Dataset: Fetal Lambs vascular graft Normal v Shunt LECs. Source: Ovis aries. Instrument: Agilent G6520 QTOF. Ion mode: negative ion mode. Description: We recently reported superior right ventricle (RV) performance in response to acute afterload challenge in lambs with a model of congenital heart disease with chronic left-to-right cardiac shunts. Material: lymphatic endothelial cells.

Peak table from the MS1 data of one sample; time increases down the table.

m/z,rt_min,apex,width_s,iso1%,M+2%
978.976,30.05,1.4e3,43,-,-
291.197,30.05,1.2e3,12,-,-
438.857,30.05,1.2e3,37,-,-
958.965,30.05,1.1e3,28,-,-
396.217,30.05,1.1e3,41,-,-
484.946,30.05,8.2e2,5,-,-
223.024,30.05,8.1e2,16,-,-
243.968,30.07,1.2e3,36,-,-
241.216,30.07,1.2e3,51,-,-
218.924,30.07,1.1e3,34,-,-
445.184,30.07,1.1e3,8,-,-
220.927,30.07,1.0e3,6,-,-
222.026,30.07,1.0e3,23,-,-
1008.027,30.08,1.1e3,79,-,-
402.976,30.08,1.1e3,101,-,-
171.102,30.08,9.2e2,17,-,-
192.882,30.10,1.5e3,60,-,-
475.841,30.10,1.2e3,82,-,-
305.217,30.12,1.5e3,42,-,-
444.950,30.12,9.4e2,16,-,-
285.101,30.13,1.2e3,12,-,-
494.949,30.13,8.6e2,16,-,-
482.939,30.13,8.6e2,26,-,-
194.932,30.15,1.4e3,6,-,-
272.882,30.15,1.1e3,16,-,-
297.154,30.15,9.5e2,15,-,-
252.906,30.15,9.4e2,17,-,-
209.005,30.15,9.4e2,28,-,-
440.861,30.15,9.2e2,12,-,-
356.995,30.15,8.4e2,15,-,-
473.238,30.15,8.3e2,5,-,-
280.233,30.17,1.1e3,25,-,-
295.227,30.17,8.2e2,33,-,-
1036.071,30.17,8.1e2,62,-,-
319.230,30.18,1.2e3,58,-,-
210.930,30.18,9.8e2,11,-,-
350.842,30.20,8.0e2,16,-,-
196.880,30.22,1.5e3,12,-,-
174.958,30.22,1.2e3,24,-,-
342.963,30.22,1.0e3,37,-,-
866.006,30.23,1.3e3,61,-,-
691.978,30.23,1.1e3,23,-,-
484.940,30.23,9.9e2,23,-,-
404.981,30.23,8.8e2,31,-,-
247.055,30.25,1.0e3,17,-,-
1010.024,30.28,1.2e3,72,26,-
241.973,30.28,9.2e2,20,-,-
208.934,30.30,1.4e3,56,-,-
252.901,30.30,1.1e3,17,-,-
310.900,30.30,9.3e2,29,-,-
216.924,30.32,1.6e3,57,-,-
194.937,30.32,1.5e3,6,-,-
958.971,30.32,1.2e3,27,-,-
408.865,30.32,1.1e3,7,-,-
439.115,30.32,1.1e3,20,-,-
220.927,30.32,9.5e2,15,-,-
456.839,30.32,9.2e2,7,-,-
181.003,30.32,8.6e2,20,-,-
272.885,30.32,8.3e2,16,-,-
370.874,30.32,8.1e2,23,-,-
243.969,30.33,1.1e3,14,-,-
222.026,30.33,1.1e3,62,-,-
249.975,30.33,1.1e3,43,-,-
473.253,30.33,8.3e2,16,-,-
440.853,30.35,1.1e3,44,-,-
380.971,30.35,1.0e3,19,-,-
161.003,30.35,9.1e2,48,-,-
186.972,30.35,8.9e2,14,-,-
297.153,30.37,1.2e3,27,-,-
278.946,30.37,1.1e3,14,-,-
235.180,30.38,1.6e3,54,-,-
908.058,30.38,1.1e3,11,-,-
233.924,30.38,9.7e2,31,-,-
223.020,30.38,8.6e2,9,-,-
165.003,30.40,9.6e2,9,-,-
475.847,30.40,9.5e2,6,-,-
439.108,30.40,8.2e2,4,-,-
293.182,30.42,1.5e3,11,-,-
908.053,30.42,1.4e3,196,-,-
361.012,30.42,9.5e2,11,-,-
269.245,30.42,8.8e2,64,-,-
291.199,30.43,1.4e3,43,-,-
196.883,30.43,1.2e3,5,-,-
230.986,30.43,9.0e2,5,-,-
187.007,30.43,8.8e2,48,-,-
855.980,30.43,8.7e2,40,-,-
396.219,30.43,8.6e2,57,-,-
286.911,30.45,1.4e3,38,-,-
544.962,30.45,9.5e2,36,-,-
295.229,30.45,8.4e2,42,-,-
448.880,30.47,8.8e2,25,-,-
266.150,30.48,1.0e3,15,-,-
1161.972,30.48,8.6e2,27,-,-
410.859,30.52,1.4e3,10,-,-
272.880,30.52,9.0e2,16,-,-
644.956,30.52,8.4e2,26,-,-
196.882,30.53,1.2e3,12,-,-
210.929,30.53,8.6e2,14,-,-
337.896,30.53,8.3e2,16,-,-
414.851,30.55,1.0e3,15,-,-
361.008,30.55,9.3e2,10,-,-
122.965,30.55,8.3e2,20,-,-
173.958,30.57,1.3e3,52,-,-
155.946,30.57,1.0e3,101,-,-
494.947,30.57,9.8e2,13,-,-
301.212,30.58,8.3e2,10,-,-
1040.031,30.60,1.4e3,8,36,-
436.863,30.60,1.4e3,66,-,-
456.834,30.60,1.0e3,5,-,-
252.904,30.60,1.0e3,12,-,-
241.971,30.60,1.0e3,15,-,-
171.102,30.60,9.1e2,12,-,-
330.984,30.62,9.6e2,32,-,-
418.878,30.62,8.2e2,10,-,-
438.854,30.63,1.4e3,11,-,-
280.235,30.65,1.3e3,20,-,-
181.007,30.65,9.5e2,7,-,-
484.938,30.65,9.2e2,11,-,-
285.044,30.65,8.8e2,10,-,-
247.054,30.67,1.1e3,5,-,-
380.975,30.67,9.1e2,16,-,-
293.183,30.68,1.2e3,4,-,-
220.922,30.70,1.2e3,17,-,-
243.968,30.70,1.2e3,16,-,-
174.955,30.70,1.2e3,46,-,-
285.102,30.70,1.1e3,9,-,-
436.867,30.70,1.0e3,9,-,-
434.885,30.70,8.7e2,6,-,-
241.974,30.70,8.2e2,15,-,-
476.840,30.72,9.7e2,17,-,-
432.900,30.72,8.9e2,12,-,-
370.876,30.72,8.1e2,8,-,-
305.220,30.73,1.2e3,9,-,-
295.225,30.75,9.0e2,10,-,-
1031.014,30.75,8.7e2,104,-,-
249.155,30.75,8.1e2,8,-,-
339.200,30.77,1.0e3,53,-,-
230.985,30.77,9.1e2,34,-,-
250.019,30.77,8.8e2,11,-,-
494.936,30.77,8.0e2,19,-,-
323.009,30.78,1.1e3,20,-,-
456.829,30.80,1.0e3,8,-,-
335.901,30.80,9.2e2,31,-,-
233.928,30.80,8.0e2,8,-,-
258.918,30.82,1.4e3,20,-,-
250.021,30.82,1.1e3,8,-,-
252.902,30.82,1.0e3,31,-,-
398.863,30.82,9.2e2,9,-,-
121.034,30.83,1.5e3,77,-,-
319.230,30.83,1.3e3,55,-,-
414.850,30.83,1.2e3,17,-,-
445.189,30.83,1.1e3,13,-,-
482.943,30.83,1.1e3,48,-,-
807.996,30.83,1.0e3,9,-,-
475.846,30.83,9.8e2,39,-,-
297.242,30.83,9.3e2,13,-,-
473.235,30.83,8.7e2,17,-,-
397.866,30.85,1.2e3,41,-,-
278.944,30.88,1.4e3,37,-,-
243.968,30.88,1.2e3,16,-,-
293.179,30.88,1.2e3,12,-,-
969.002,30.88,1.2e3,25,-,-
310.901,30.88,1.0e3,62,-,-
209.005,30.88,1.0e3,48,-,-
473.850,30.88,9.1e2,11,-,-
272.883,30.88,8.1e2,19,-,-
410.859,30.90,1.5e3,18,-,-
406.864,30.90,1.1e3,67,-,-
210.936,30.90,8.3e2,10,-,-
438.863,30.92,1.0e3,12,-,-
337.897,30.92,8.3e2,17,-,-
208.069,30.93,1.3e3,9,-,-
1176.233,30.95,1.1e3,27,-,-
170.832,30.95,1.1e3,37,-,-
280.235,30.97,1.3e3,34,-,-
223.023,30.97,1.2e3,65,-,-
186.970,30.97,1.2e3,8,-,-
182.964,30.97,1.1e3,112,-,-
438.855,30.98,1.4e3,99,-,-
445.189,30.98,1.3e3,17,-,-
247.057,30.98,1.1e3,15,-,-
434.884,30.98,9.1e2,13,-,-
285.100,31.00,1.2e3,11,-,-
250.018,31.00,9.5e2,9,-,-
266.151,31.00,9.3e2,46,-,-
468.890,31.00,8.3e2,12,-,-
534.811,31.02,1.0e3,48,-,-
187.009,31.02,8.8e2,16,-,-
269.247,31.03,8.4e2,48,-,-
216.924,31.05,1.4e3,39,-,-
121.036,31.05,1.3e3,19,-,-
280.979,31.05,1.3e3,5,-,-
201.109,31.05,1.0e3,9,-,-
398.857,31.05,8.6e2,28,-,-
443.256,31.05,8.5e2,30,-,-
234.921,31.05,8.2e2,15,-,-
412.837,31.07,1.3e3,20,-,-
448.883,31.07,8.7e2,14,-,-
436.865,31.08,1.5e3,18,-,-
323.003,31.08,9.3e2,5,-,-
